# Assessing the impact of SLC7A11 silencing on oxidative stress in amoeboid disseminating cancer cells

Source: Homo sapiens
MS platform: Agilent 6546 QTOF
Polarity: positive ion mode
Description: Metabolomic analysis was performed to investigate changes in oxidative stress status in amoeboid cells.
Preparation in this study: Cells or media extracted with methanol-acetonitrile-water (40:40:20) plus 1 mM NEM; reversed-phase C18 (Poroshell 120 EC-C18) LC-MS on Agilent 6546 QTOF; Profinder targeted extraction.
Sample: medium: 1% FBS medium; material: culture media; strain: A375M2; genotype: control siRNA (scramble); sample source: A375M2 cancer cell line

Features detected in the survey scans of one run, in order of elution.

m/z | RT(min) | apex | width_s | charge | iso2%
456.825 | 6.39 | 8.7e3 | 42 | - | -
116.940 | 6.47 | 2.0e4 | 24 | - | -
298.868 | 6.47 | 1.1e4 | 25 | - | -
136.921 | 6.47 | 6.3e3 | 24 | - | -
176.970 | 6.49 | 3.7e4 | 22 | - | -
180.075 | 6.49 | 2.8e4 | 57 | - | -
412.860 | 6.49 | 2.7e4 | 98 | - | -
102.925 | 6.49 | 2.0e4 | 25 | - | -
246.933 | 6.49 | 1.5e4 | 23 | - | -
302.890 | 6.49 | 7.6e3 | 24 | - | -
252.864 | 6.49 | 7.5e3 | 21 | - | -
236.898 | 6.51 | 3.2e4 | 26 | - | -
428.826 | 6.51 | 2.1e4 | 25 | - | -
374.903 | 6.51 | 1.1e4 | 26 | 1 | -
604.789 | 6.51 | 6.2e3 | 25 | - | -
198.939 | 6.52 | 1.9e4 | 25 | 1 | -
434.843 | 6.52 | 1.4e4 | 52 | - | -
180.929 | 6.52 | 1.3e4 | 24 | - | -
218.888 | 6.52 | 8.7e3 | 27 | - | -
117.930 | 6.52 | 7.9e3 | 18 | - | -
372.869 | 6.54 | 6.2e3 | 36 | - | -
414.838 | 6.56 | 6.2e3 | 24 | - | -
218.938 | 6.57 | 1.4e4 | 28 | - | -
450.808 | 6.57 | 6.8e3 | 31 | - | -
376.891 | 6.59 | 1.0e4 | 34 | - | -
588.822 | 6.59 | 8.6e3 | 96 | - | -
140.949 | 6.61 | 7.5e3 | 23 | - | -
150.054 | 6.62 | 1.7e4 | 5 | - | -
396.885 | 6.62 | 6.5e3 | 5 | - | -
239.101 | 6.64 | 1.7e4 | 13 | 1 | -
389.974 | 6.64 | 8.9e3 | 37 | - | -
183.112 | 6.64 | 8.2e3 | 16 | - | -
193.096 | 6.66 | 4.2e4 | 12 | 1 | -
197.127 | 6.66 | 1.9e4 | 9 | - | -
229.153 | 6.66 | 9.0e3 | 20 | - | -
514.074 | 6.66 | 6.7e3 | 6 | - | -
301.075 | 6.66 | 6.2e3 | 8 | - | -
322.146 | 6.67 | 2.7e4 | 6 | - | -
256.175 | 6.67 | 1.1e4 | 8 | - | -
323.129 | 6.67 | 1.0e4 | 8 | - | -
204.133 | 6.67 | 9.8e3 | 5 | - | -
495.031 | 6.67 | 7.0e3 | 5 | - | -
499.087 | 6.67 | 6.4e3 | 6 | - | -
130.097 | 6.69 | 4.4e4 | 8 | 1 | -
283.137 | 6.69 | 3.1e4 | 10 | 1 | -
472.110 | 6.69 | 2.3e4 | 5 | 1 | 12
291.067 | 6.69 | 1.6e4 | 6 | - | -
258.143 | 6.69 | 1.1e4 | 8 | - | -
175.117 | 6.69 | 7.7e3 | 8 | - | -
112.086 | 6.69 | 7.6e3 | 7 | - | -
174.110 | 6.69 | 6.2e3 | 7 | - | -
181.059 | 6.69 | 6.2e3 | 5 | - | -
679.187 | 6.71 | 4.9e4 | 4 | 1 | -
701.169 | 6.71 | 1.8e4 | 3 | - | -
600.151 | 6.71 | 1.7e4 | 4 | - | -
663.124 | 6.71 | 1.4e4 | 3 | - | -
329.058 | 6.71 | 9.4e3 | 4 | - | -
158.091 | 6.71 | 9.0e3 | 9 | - | -
156.084 | 6.71 | 8.0e3 | 19 | - | -
311.093 | 6.72 | 4.5e4 | 5 | 1 | -
412.086 | 6.72 | 4.4e4 | 6 | 1 | 11
180.035 | 6.72 | 3.7e4 | 5 | - | -
182.051 | 6.72 | 3.6e4 | 5 | - | -
231.042 | 6.72 | 3.5e4 | 5 | 1 | -
238.023 | 6.72 | 2.1e4 | 5 | - | -
102.054 | 6.72 | 1.9e4 | 4 | - | -
427.089 | 6.72 | 1.7e4 | 5 | - | -
134.048 | 6.72 | 1.3e4 | 5 | - | -
473.094 | 6.72 | 1.1e4 | 5 | - | -
199.070 | 6.72 | 1.1e4 | 9 | - | -
309.077 | 6.72 | 1.0e4 | 5 | - | -
142.031 | 6.72 | 9.6e3 | 5 | - | -
278.570 | 6.72 | 9.2e3 | 4 | - | -
248.061 | 6.72 | 8.7e3 | 5 | - | -
133.053 | 6.72 | 8.7e3 | 4 | - | -
246.045 | 6.72 | 8.6e3 | 5 | - | -
185.037 | 6.72 | 8.1e3 | 6 | - | -
294.067 | 6.72 | 6.9e3 | 3 | - | -
796.128 | 6.72 | 6.3e3 | 8 | - | -
260.079 | 6.72 | 6.3e3 | 7 | - | -
1237.819 | 6.74 | 3.7e4 | 4 | 2 | -
1236.316 | 6.74 | 1.4e4 | 5 | - | -
1546.394 | 6.74 | 1.3e4 | 4 | 2 | -
616.158 | 6.74 | 1.3e4 | 6 | 1 | -
1413.278 | 6.74 | 8.9e3 | 5 | - | -
1259.299 | 6.76 | 2.9e4 | 6 | 1 | 32
1248.310 | 6.76 | 1.7e4 | 5 | 2 | -
1325.297 | 6.76 | 1.1e4 | 4 | 2 | -
1275.265 | 6.76 | 1.1e4 | 6 | 1 | 37
1256.289 | 6.76 | 9.5e3 | 4 | 1 | 62
556.132 | 6.76 | 7.8e3 | 6 | - | -
1336.287 | 6.76 | 6.9e3 | 5 | 2 | -
795.125 | 6.77 | 2.6e4 | 8 | - | -
781.215 | 6.79 | 4.2e4 | 4 | 1 | 14
817.106 | 6.79 | 3.2e4 | 5 | 1 | 14
833.072 | 6.79 | 2.7e4 | 5 | - | -
640.143 | 6.79 | 1.9e4 | 5 | - | -
238.117 | 6.79 | 1.5e4 | 15 | - | -
679.091 | 6.79 | 1.0e4 | 5 | - | -
138.102 | 6.79 | 8.9e3 | 12 | - | -
819.088 | 6.79 | 8.1e3 | 8 | - | -
971.085 | 6.79 | 6.3e3 | 5 | - | -
135.054 | 6.79 | 6.2e3 | 11 | - | -
432.235 | 6.81 | 3.1e4 | 6 | 1 | -
663.125 | 6.81 | 2.7e4 | 5 | 1 | -
164.081 | 6.81 | 2.3e4 | 13 | - | -
839.087 | 6.81 | 2.1e4 | 5 | 1 | 22
803.195 | 6.81 | 1.9e4 | 4 | 1 | -
230.048 | 6.81 | 1.9e4 | 7 | - | -
111.054 | 6.81 | 1.6e4 | 8 | - | -
855.053 | 6.81 | 1.5e4 | 5 | - | -
134.070 | 6.81 | 1.4e4 | 13 | - | -
108.055 | 6.81 | 1.3e4 | 13 | - | -
421.096 | 6.81 | 1.3e4 | 5 | - | -
416.258 | 6.81 | 1.3e4 | 6 | 1 | -
284.122 | 6.81 | 1.3e4 | 15 | - | -
139.049 | 6.81 | 1.0e4 | 13 | - | -
263.112 | 6.81 | 1.0e4 | 7 | - | -
861.069 | 6.81 | 8.1e3 | 4 | - | -
685.106 | 6.81 | 8.0e3 | 4 | - | -
993.068 | 6.81 | 7.3e3 | 5 | - | -
237.132 | 6.82 | 3.5e4 | 15 | - | -
267.143 | 6.82 | 2.8e4 | 6 | 1 | -
323.129 | 6.82 | 1.6e4 | 6 | - | -
216.053 | 6.82 | 1.5e4 | 25 | - | -
285.164 | 6.82 | 1.5e4 | 8 | 1 | -
170.048 | 6.82 | 1.4e4 | 16 | - | -
207.123 | 6.82 | 1.1e4 | 8 | - | -
463.115 | 6.82 | 1.0e4 | 12 | - | -
330.033 | 6.82 | 9.0e3 | 22 | - | -
499.086 | 6.82 | 8.7e3 | 7 | - | -
288.073 | 6.82 | 8.4e3 | 4 | - | -
477.104 | 6.82 | 8.2e3 | 8 | - | -
399.109 | 6.82 | 7.0e3 | 9 | - | -
204.061 | 6.84 | 3.4e4 | 5 | - | -
260.195 | 6.84 | 2.5e4 | 5 | - | -
482.214 | 6.84 | 1.6e4 | 5 | 1 | -
204.133 | 6.84 | 1.3e4 | 5 | - | -
304.108 | 6.84 | 1.1e4 | 7 | - | -
226.043 | 6.84 | 8.6e3 | 4 | - | -
290.121 | 6.84 | 8.0e3 | 4 | - | -
466.237 | 6.84 | 6.7e3 | 5 | - | -
107.048 | 6.86 | 4.6e4 | 5 | - | -
105.044 | 6.86 | 4.2e4 | 5 | - | -
118.064 | 6.86 | 4.0e4 | 5 | - | -
103.053 | 6.86 | 3.3e4 | 6 | - | -
137.059 | 6.86 | 3.0e4 | 5 | - | -
351.120 | 6.86 | 3.0e4 | 5 | - | -
395.989 | 6.86 | 2.9e4 | 5 | - | -
748.204 | 6.86 | 1.5e4 | 5 | - | -
412.861 | 6.86 | 1.5e4 | 35 | - | -
117.056 | 6.86 | 1.4e4 | 6 | - | -
401.099 | 6.86 | 1.3e4 | 4 | - | -
427.179 | 6.86 | 1.2e4 | 9 | 1 | -
108.080 | 6.86 | 1.1e4 | 4 | - | -
417.970 | 6.86 | 9.8e3 | 4 | - | -
770.187 | 6.86 | 9.3e3 | 4 | - | -
220.027 | 6.86 | 8.9e3 | 4 | - | -
169.096 | 6.87 | 2.7e4 | 6 | 1 | -
208.067 | 6.87 | 2.7e4 | 5 | - | -
102.036 | 6.87 | 2.6e4 | 5 | - | -
112.050 | 6.87 | 2.2e4 | 4 | - | -
328.098 | 6.87 | 1.6e4 | 6 | - | -
280.090 | 6.87 | 1.1e4 | 4 | - | -
449.161 | 6.87 | 9.9e3 | 8 | - | -
491.142 | 6.87 | 8.6e3 | 5 | - | -
105.058 | 6.87 | 8.5e3 | 4 | - | -
200.075 | 6.87 | 7.1e3 | 35 | - | -
170.091 | 6.89 | 2.4e4 | 7 | - | -
152.081 | 6.89 | 1.6e4 | 8 | - | -
523.980 | 6.89 | 8.2e3 | 8 | - | -
326.130 | 6.91 | 2.6e4 | 7 | 1 | -
330.200 | 6.91 | 2.1e4 | 6 | - | -
254.111 | 6.91 | 2.0e4 | 7 | - | -
210.103 | 6.91 | 1.7e4 | 9 | - | -
249.053 | 6.91 | 1.1e4 | 7 | - | -
304.148 | 6.91 | 1.1e4 | 9 | - | -
266.079 | 6.91 | 7.7e3 | 7 | - | -
108.043 | 6.91 | 7.3e3 | 10 | - | -
311.072 | 6.91 | 6.7e3 | 5 | - | -
557.140 | 6.91 | 6.3e3 | 11 | - | -
143.080 | 6.92 | 4.9e4 | 7 | 1 | -
581.184 | 6.92 | 4.4e4 | 4 | 1 | -
277.078 | 6.92 | 4.4e4 | 8 | 1 | -
555.143 | 6.92 | 4.0e4 | 11 | - | -
310.074 | 6.92 | 3.6e4 | 7 | - | -
441.163 | 6.92 | 2.8e4 | 6 | 1 | -
181.104 | 6.92 | 2.7e4 | 8 | - | -
276.094 | 6.92 | 2.6e4 | 8 | 1 | -
508.013 | 6.92 | 2.5e4 | 8 | 1 | -
182.044 | 6.92 | 2.3e4 | 7 | - | -
587.199 | 6.92 | 2.1e4 | 5 | 1 | -
229.153 | 6.92 | 1.9e4 | 7 | 1 | -
492.046 | 6.92 | 1.7e4 | 6 | - | -
241.153 | 6.92 | 1.7e4 | 11 | 1 | -
603.165 | 6.92 | 1.7e4 | 6 | 1 | -
757.146 | 6.92 | 1.5e4 | 4 | - | -
249.083 | 6.92 | 1.5e4 | 9 | - | -
779.127 | 6.92 | 1.3e4 | 4 | - | -
136.038 | 6.92 | 1.1e4 | 7 | - | -
661.994 | 6.92 | 1.1e4 | 7 | - | -
470.055 | 6.92 | 9.9e3 | 8 | 1 | -
167.080 | 6.92 | 9.2e3 | 6 | - | -
683.976 | 6.92 | 8.9e3 | 8 | - | -
152.031 | 6.92 | 8.4e3 | 8 | - | -
472.044 | 6.92 | 7.2e3 | 7 | - | -
213.085 | 6.92 | 7.2e3 | 7 | - | -
609.183 | 6.92 | 7.0e3 | 4 | - | -
425.185 | 6.92 | 6.6e3 | 6 | - | -
785.143 | 6.92 | 6.5e3 | 5 | - | -
244.127 | 6.92 | 6.4e3 | 7 | - | -
484.125 | 6.92 | 6.3e3 | 8 | - | -
151.046 | 6.92 | 6.3e3 | 6 | - | -
332.190 | 6.92 | 6.2e3 | 6 | - | -
763.161 | 6.92 | 6.2e3 | 4 | - | -
554.173 | 6.94 | 1.8e4 | 6 | 1 | -
355.142 | 6.94 | 1.4e4 | 6 | 1 | -
124.036 | 6.94 | 1.1e4 | 7 | - | -
510.146 | 6.94 | 7.5e3 | 6 | - | -
514.026 | 6.94 | 6.8e3 | 8 | - | -
250.102 | 6.94 | 6.7e3 | 7 | - | -
277.091 | 6.94 | 6.4e3 | 10 | - | -
468.128 | 6.94 | 6.3e3 | 7 | - | -
529.995 | 6.94 | 6.3e3 | 10 | - | -
184.059 | 6.94 | 6.2e3 | 5 | - | -
555.167 | 6.94 | 6.2e3 | 11 | - | -
577.125 | 6.96 | 2.4e4 | 13 | 1 | 17
576.155 | 6.96 | 1.0e4 | 5 | - | -
174.123 | 6.96 | 1.0e4 | 11 | - | -
730.135 | 6.96 | 7.1e3 | 6 | - | -
514.031 | 6.96 | 7.0e3 | 8 | - | -
276.142 | 6.97 | 3.8e4 | 21 | 1 | -
239.101 | 6.97 | 3.7e4 | 10 | 1 | -
220.068 | 6.97 | 3.1e4 | 4 | - | -
556.145 | 6.97 | 9.2e3 | 12 | 1 | -
180.084 | 6.97 | 8.5e3 | 5 | - | -
229.117 | 6.97 | 7.1e3 | 9 | - | -
401.164 | 6.99 | 2.5e4 | 8 | 1 | -
423.145 | 6.99 | 2.4e4 | 7 | 1 | -
367.992 | 6.99 | 1.2e4 | 18 | - | -
176.065 | 6.99 | 7.2e3 | 12 | - | -
118.920 | 7.01 | 1.9e4 | 8 | - | -
168.062 | 7.01 | 1.7e4 | 5 | - | -
242.915 | 7.01 | 9.7e3 | 8 | - | -
230.137 | 7.01 | 7.5e3 | 11 | - | -
434.843 | 7.01 | 6.3e3 | 32 | - | -
454.150 | 7.02 | 4.2e4 | 7 | 1 | 7
158.960 | 7.02 | 2.0e4 | 7 | - | -
476.131 | 7.02 | 1.7e4 | 11 | 1 | -
207.122 | 7.02 | 1.0e4 | 6 | - | -
495.032 | 7.02 | 9.7e3 | 4 | - | -
325.085 | 7.02 | 8.8e3 | 5 | - | -
146.080 | 7.02 | 8.7e3 | 24 | - | -
194.099 | 7.02 | 7.8e3 | 11 | - | -
104.070 | 7.02 | 7.4e3 | 6 | - | -
434.067 | 7.02 | 6.7e3 | 8 | - | -
237.131 | 7.04 | 3.7e4 | 7 | 1 | -
164.081 | 7.04 | 2.2e4 | 6 | - | -
136.086 | 7.04 | 1.9e4 | 7 | - | -
120.055 | 7.04 | 1.6e4 | 9 | - | -
134.070 | 7.04 | 1.6e4 | 6 | - | -
108.055 | 7.04 | 1.6e4 | 7 | - | -
111.054 | 7.04 | 1.5e4 | 7 | - | -
146.059 | 7.04 | 1.2e4 | 5 | - | -
193.106 | 7.04 | 1.0e4 | 10 | - | -
139.049 | 7.04 | 9.6e3 | 7 | - | -
263.112 | 7.04 | 9.3e3 | 6 | - | -
112.086 | 7.04 | 6.5e3 | 6 | - | -
323.130 | 7.06 | 1.5e4 | 8 | - | -
290.003 | 7.06 | 8.6e3 | 4 | - | -
109.075 | 7.07 | 3.7e4 | 6 | - | -
465.965 | 7.07 | 2.6e4 | 6 | - | -
128.015 | 7.07 | 1.7e4 | 5 | - | -
238.117 | 7.07 | 1.4e4 | 8 | - | -
176.080 | 7.07 | 1.2e4 | 6 | - | -
487.947 | 7.07 | 1.2e4 | 7 | - | -
541.051 | 7.07 | 1.0e4 | 5 | - | -
284.121 | 7.07 | 1.0e4 | 7 | - | -
663.909 | 7.07 | 7.8e3 | 7 | - | -
251.054 | 7.07 | 7.2e3 | 6 | - | -
301.150 | 7.07 | 6.9e3 | 10 | - | -
107.059 | 7.07 | 6.6e3 | 8 | - | -
124.086 | 7.09 | 4.9e4 | 6 | 1 | -
123.078 | 7.09 | 4.3e4 | 6 | - | -
170.091 | 7.09 | 3.1e4 | 6 | 1 | -
251.148 | 7.09 | 2.2e4 | 6 | - | -
149.047 | 7.09 | 2.1e4 | 7 | - | -
534.107 | 7.09 | 1.9e4 | 7 | 1 | -
147.014 | 7.09 | 1.6e4 | 7 | - | -
710.070 | 7.09 | 1.6e4 | 6 | 1 | -
296.020 | 7.09 | 1.4e4 | 6 | - | -
205.048 | 7.09 | 1.3e4 | 6 | - | -
125.070 | 7.09 | 1.3e4 | 6 | - | -
471.981 | 7.09 | 1.3e4 | 6 | - | -
427.180 | 7.09 | 1.2e4 | 5 | - | -
490.081 | 7.09 | 1.2e4 | 6 | - | -
421.096 | 7.09 | 1.2e4 | 8 | - | -
159.042 | 7.09 | 1.1e4 | 6 | - | -
118.031 | 7.09 | 9.0e3 | 5 | - | -
525.084 | 7.09 | 8.6e3 | 4 | - | -
178.096 | 7.09 | 8.3e3 | 6 | - | -
641.928 | 7.09 | 8.1e3 | 7 | - | -
785.154 | 7.09 | 7.4e3 | 5 | - | -
181.104 | 7.11 | 3.8e4 | 11 | 1 | -
355.141 | 7.11 | 2.5e4 | 6 | 1 | -
311.152 | 7.11 | 1.7e4 | 6 | 1 | -
171.120 | 7.11 | 1.3e4 | 14 | - | -
518.139 | 7.11 | 1.2e4 | 5 | - | -
396.895 | 7.11 | 1.2e4 | 23 | - | -
354.148 | 7.11 | 1.1e4 | 8 | - | -
732.050 | 7.11 | 1.1e4 | 7 | 1 | -
122.070 | 7.11 | 1.1e4 | 44 | - | -
778.211 | 7.11 | 1.1e4 | 6 | - | -
493.964 | 7.11 | 8.9e3 | 8 | - | -
460.024 | 7.11 | 8.6e3 | 16 | - | -
556.088 | 7.11 | 8.0e3 | 6 | - | -
511.187 | 7.11 | 8.0e3 | 6 | - | -
449.161 | 7.11 | 7.5e3 | 6 | - | -
184.115 | 7.11 | 7.1e3 | 7 | - | -
220.933 | 7.12 | 4.1e4 | 17 | - | -
370.126 | 7.12 | 3.1e4 | 6 | 1 | -
439.110 | 7.12 | 2.9e4 | 6 | 1 | -
144.101 | 7.12 | 2.7e4 | 6 | - | -
403.227 | 7.12 | 2.3e4 | 5 | 1 | -
481.002 | 7.12 | 1.8e4 | 15 | 1 | -
527.163 | 7.12 | 1.5e4 | 6 | 1 | -
423.134 | 7.12 | 1.0e4 | 5 | - | -
483.136 | 7.12 | 9.6e3 | 6 | - | -
703.125 | 7.12 | 8.9e3 | 8 | - | -
465.029 | 7.12 | 8.9e3 | 7 | - | -
418.878 | 7.12 | 8.7e3 | 18 | - | -
656.965 | 7.12 | 8.5e3 | 7 | - | -
202.923 | 7.12 | 8.3e3 | 37 | - | -
771.267 | 7.12 | 7.2e3 | 6 | - | -
555.159 | 7.14 | 1.4e4 | 7 | - | -
304.148 | 7.14 | 1.1e4 | 8 | - | -
374.912 | 7.14 | 1.0e4 | 26 | - | -
549.145 | 7.14 | 8.1e3 | 8 | - | -
725.101 | 7.14 | 7.2e3 | 9 | - | -
465.037 | 7.14 | 6.9e3 | 17 | - | -
326.130 | 7.16 | 2.1e4 | 7 | - | -
256.164 | 7.16 | 1.8e4 | 9 | - | -
577.124 | 7.16 | 1.6e4 | 5 | - | -
221.090 | 7.16 | 1.3e4 | 6 | - | -
157.075 | 7.16 | 1.2e4 | 8 | - | -
317.070 | 7.16 | 9.1e3 | 7 | - | -
416.113 | 7.16 | 7.0e3 | 5 | - | -
352.145 | 7.16 | 6.8e3 | 4 | - | -
273.106 | 7.17 | 3.8e4 | 7 | 1 | -
130.064 | 7.17 | 3.3e4 | 6 | - | -
555.145 | 7.17 | 3.0e4 | 5 | 1 | 23
156.064 | 7.17 | 2.2e4 | 9 | - | -
487.016 | 7.17 | 1.9e4 | 7 | - | -
485.098 | 7.17 | 1.2e4 | 7 | - | -
271.051 | 7.17 | 9.7e3 | 7 | - | -
256.099 | 7.17 | 9.6e3 | 9 | - | -
705.085 | 7.17 | 8.7e3 | 14 | - | -
311.053 | 7.17 | 8.2e3 | 6 | - | -
469.121 | 7.17 | 6.7e3 | 5 | - | -
249.069 | 7.19 | 4.7e4 | 6 | - | -
201.077 | 7.19 | 4.6e4 | 9 | 1 | -
460.982 | 7.19 | 3.6e4 | 7 | - | -
126.061 | 7.19 | 3.1e4 | 20 | - | -
212.045 | 7.19 | 2.0e4 | 6 | - | -
529.124 | 7.19 | 2.0e4 | 7 | 1 | -
153.101 | 7.19 | 2.0e4 | 15 | - | -
493.139 | 7.19 | 1.3e4 | 5 | - | -
557.120 | 7.19 | 1.1e4 | 6 | - | -
707.047 | 7.19 | 8.8e3 | 4 | - | -
515.121 | 7.19 | 7.6e3 | 5 | - | -
129.995 | 7.19 | 7.1e3 | 5 | - | -
142.085 | 7.21 | 2.7e4 | 14 | - | -
213.122 | 7.21 | 2.7e4 | 15 | - | -
184.050 | 7.21 | 2.5e4 | 8 | - | -
203.055 | 7.21 | 2.4e4 | 5 | - | -
285.080 | 7.21 | 2.4e4 | 17 | 1 | -
169.132 | 7.21 | 2.1e4 | 14 | - | -
197.988 | 7.21 | 1.9e4 | 7 | - | -
531.085 | 7.21 | 1.8e4 | 5 | - | -
525.129 | 7.21 | 8.6e3 | 6 | - | -
309.153 | 7.21 | 7.0e3 | 7 | - | -
124.075 | 7.21 | 6.1e3 | 16 | - | -
317.120 | 7.22 | 3.6e4 | 6 | 1 | -
277.138 | 7.22 | 3.1e4 | 6 | 1 | -
637.149 | 7.22 | 2.5e4 | 6 | 1 | 16
231.132 | 7.22 | 2.1e4 | 6 | - | -
401.164 | 7.22 | 1.4e4 | 5 | - | -
190.070 | 7.22 | 1.2e4 | 6 | - | -
158.127 | 7.22 | 1.1e4 | 12 | - | -
423.145 | 7.22 | 9.2e3 | 6 | - | -
279.064 | 7.22 | 8.9e3 | 14 | - | -
401.069 | 7.22 | 7.9e3 | 6 | - | -
122.059 | 7.22 | 7.5e3 | 15 | - | -
653.114 | 7.22 | 7.0e3 | 9 | - | -
258.143 | 7.22 | 6.6e3 | 11 | - | -
829.075 | 7.22 | 6.2e3 | 9 | - | -
168.062 | 7.24 | 2.7e4 | 5 | - | -
454.150 | 7.24 | 2.2e4 | 5 | - | -
436.139 | 7.24 | 1.9e4 | 8 | 1 | -
601.152 | 7.24 | 1.7e4 | 6 | - | -
